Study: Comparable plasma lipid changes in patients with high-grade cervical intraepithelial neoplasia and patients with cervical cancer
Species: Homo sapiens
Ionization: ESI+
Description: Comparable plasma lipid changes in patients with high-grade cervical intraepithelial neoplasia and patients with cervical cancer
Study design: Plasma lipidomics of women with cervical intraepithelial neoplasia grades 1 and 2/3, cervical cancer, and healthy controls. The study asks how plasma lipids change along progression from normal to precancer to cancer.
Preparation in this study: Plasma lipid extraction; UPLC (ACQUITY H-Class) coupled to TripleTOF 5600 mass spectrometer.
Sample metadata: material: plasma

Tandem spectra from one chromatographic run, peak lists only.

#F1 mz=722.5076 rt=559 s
359.2448 -> 5 / 359.2502 -> 11 / 364.2592 -> 5 / 431.3204 -> 5 / 482.2551 -> 5 / 722.4991 -> 100 /
722.5068 -> 89 / 722.5181 -> 100

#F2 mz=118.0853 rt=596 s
57.8974 -> 4 / 58.0696 -> 9 / 59.0795 -> 14 / 86.0933 -> 18 / 86.0959 -> 31 / 86.1024 -> 14 /
101.1277 -> 14 / 118.0859 -> 100

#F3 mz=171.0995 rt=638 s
55.0625 -> 7 / 72.0459 -> 20 / 89.0734 -> 20 / 171.0959 -> 100 / 171.1033 -> 73

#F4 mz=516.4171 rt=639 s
143.0101 -> 8 / 143.0185 -> 13 / 144.0121 -> 8 / 161.0287 -> 8 / 329.2052 -> 8 / 329.2103 -> 13 /
329.2206 -> 17 / 330.2108 -> 13 / 330.2160 -> 25 / 330.2237 -> 17 / 348.2245 -> 8 / 516.4133 -> 100 /
516.4229 -> 79

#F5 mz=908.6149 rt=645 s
631.5561 -> 28 / 631.5739 -> 51 / 891.5859 -> 28 / 891.6070 -> 37 / 908.6091 -> 100

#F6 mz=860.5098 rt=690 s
787.6116 -> 34 / 860.4983 -> 77 / 860.5107 -> 100

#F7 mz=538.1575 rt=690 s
282.0532 -> 7 / 283.0364 -> 7 / 283.0459 -> 11 / 505.0947 -> 11 / 521.1253 -> 21 / 521.1350 -> 11 /
521.1608 -> 7 / 536.4700 -> 7 / 538.1501 -> 39 / 538.1600 -> 100

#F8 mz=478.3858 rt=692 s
88.1112 -> 53 / 88.1138 -> 58 / 88.1178 -> 26 / 88.1218 -> 16 / 297.2201 -> 5 / 315.2274 -> 5 /
347.1953 -> 5 / 353.0352 -> 5 / 371.1057 -> 10 / 478.3879 -> 100

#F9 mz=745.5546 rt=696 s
604.5212 -> 19 / 604.5351 -> 19 / 604.5524 -> 16 / 745.5505 -> 64 / 745.5621 -> 100

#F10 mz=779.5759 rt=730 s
638.5582 -> 13 / 721.5727 -> 10 / 721.5803 -> 13 / 721.5955 -> 13 / 779.5662 -> 72 / 779.5780 -> 100 /
779.5859 -> 65

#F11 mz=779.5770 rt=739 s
638.5367 -> 7 / 638.5474 -> 7 / 779.5660 -> 56 / 779.5739 -> 100 / 779.5818 -> 79

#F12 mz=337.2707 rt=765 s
59.0611 -> 100 / 59.0741 -> 13 / 337.2757 -> 10

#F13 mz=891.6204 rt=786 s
104.1060 -> 5 / 829.5963 -> 11 / 833.6463 -> 11 / 891.6099 -> 100 / 891.6225 -> 61

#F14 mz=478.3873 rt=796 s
88.1081 -> 10 / 88.1121 -> 55 / 88.1201 -> 24 / 297.0885 -> 7 / 478.3851 -> 90 / 478.3944 -> 100

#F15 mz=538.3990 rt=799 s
281.0452 -> 44 / 283.0455 -> 28 / 505.0882 -> 28 / 505.1072 -> 44 / 521.1413 -> 100 / 522.1449 -> 30 /
536.5353 -> 30 / 538.3926 -> 72 / 538.3991 -> 72

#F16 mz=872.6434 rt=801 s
814.5986 -> 44 / 814.6107 -> 47 / 814.6268 -> 51 / 814.6349 -> 84 / 814.6511 -> 36 / 814.6631 -> 22 /
872.6417 -> 77 / 872.6501 -> 100

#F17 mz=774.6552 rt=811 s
86.0983 -> 3 / 184.0721 -> 6 / 774.6469 -> 100 / 774.6588 -> 52 / 774.6666 -> 52

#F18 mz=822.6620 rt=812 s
763.5896 -> 5 / 822.6521 -> 100 / 822.6683 -> 49

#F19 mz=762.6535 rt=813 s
178.1211 -> 3 / 184.0702 -> 5 / 762.6441 -> 100 / 762.6558 -> 98 / 762.6636 -> 92

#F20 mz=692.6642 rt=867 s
692.4004 -> 15 / 692.5008 -> 15 / 692.5342 -> 15 / 692.5603 -> 30 / 692.5715 -> 25 / 692.5900 -> 20 /
692.6012 -> 20 / 692.6198 -> 25 / 692.6421 -> 65 / 692.6570 -> 100 / 692.6681 -> 90 / 692.6830 -> 94 /
693.1404 -> 10

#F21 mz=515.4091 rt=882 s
143.0119 -> 28 / 329.2060 -> 17 / 329.2137 -> 28 / 329.2213 -> 17 / 457.2875 -> 28 / 457.2966 -> 45 /
515.4070 -> 89 / 515.4167 -> 100

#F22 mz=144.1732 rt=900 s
57.0703 -> 23 / 60.0444 -> 15 / 60.0499 -> 23 / 60.0608 -> 15 / 84.9981 -> 15 / 102.0919 -> 31 /
102.0961 -> 38 / 144.1749 -> 100

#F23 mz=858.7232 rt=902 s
856.0291 -> 4 / 858.7181 -> 100 / 858.7264 -> 62 / 858.7347 -> 60

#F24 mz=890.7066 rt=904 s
591.5035 -> 9 / 832.7144 -> 15 / 890.6967 -> 78 / 890.7094 -> 100 / 890.7178 -> 90

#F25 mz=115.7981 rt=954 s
72.0820 -> 6 / 74.0992 -> 100

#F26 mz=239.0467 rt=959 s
133.0877 -> 18 / 138.0010 -> 25 / 161.9983 -> 18 / 179.0256 -> 90 / 179.0294 -> 59 / 179.0332 -> 46 /
180.9933 -> 22 / 239.0453 -> 100

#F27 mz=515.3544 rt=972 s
143.0184 -> 23 / 329.2108 -> 46 / 457.2873 -> 38 / 457.2934 -> 69 / 457.3024 -> 77 / 457.3085 -> 100 /
457.3145 -> 31 / 515.3524 -> 31

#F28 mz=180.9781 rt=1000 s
122.9700 -> 54 / 122.9731 -> 73 / 139.9680 -> 37 / 139.9931 -> 73 / 139.9965 -> 100 / 163.9661 -> 28 /
163.9969 -> 63 / 180.9742 -> 73 / 180.9799 -> 63

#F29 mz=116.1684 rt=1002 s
72.0829 -> 6 / 74.0977 -> 100

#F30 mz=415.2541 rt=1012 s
59.0587 -> 100

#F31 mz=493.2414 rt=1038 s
435.2605 -> 77 / 435.2693 -> 100 / 435.2752 -> 73 / 435.2811 -> 42 / 493.2346 -> 27

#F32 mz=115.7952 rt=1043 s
72.0831 -> 5 / 74.0979 -> 100

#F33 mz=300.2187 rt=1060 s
133.0844 -> 9 / 133.0893 -> 14 / 177.1099 -> 14 / 182.0267 -> 9 / 242.0054 -> 9 / 242.0427 -> 9 /
265.1025 -> 9 / 283.1737 -> 100 / 283.1785 -> 59 / 300.2180 -> 18

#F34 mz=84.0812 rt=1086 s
84.0513 -> 4 / 84.0811 -> 95 / 84.0837 -> 100

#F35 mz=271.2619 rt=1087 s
57.0705 -> 5 / 271.2625 -> 100

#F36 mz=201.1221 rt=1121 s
98.9739 -> 45 / 98.9781 -> 36 / 142.0333 -> 91 / 142.0367 -> 100 / 201.1210 -> 73 / 201.1250 -> 82

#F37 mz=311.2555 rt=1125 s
279.2290 -> 36 / 279.2456 -> 21 / 293.2066 -> 15 / 293.2380 -> 15 / 293.2550 -> 15 / 311.2533 -> 100 /
311.2583 -> 64
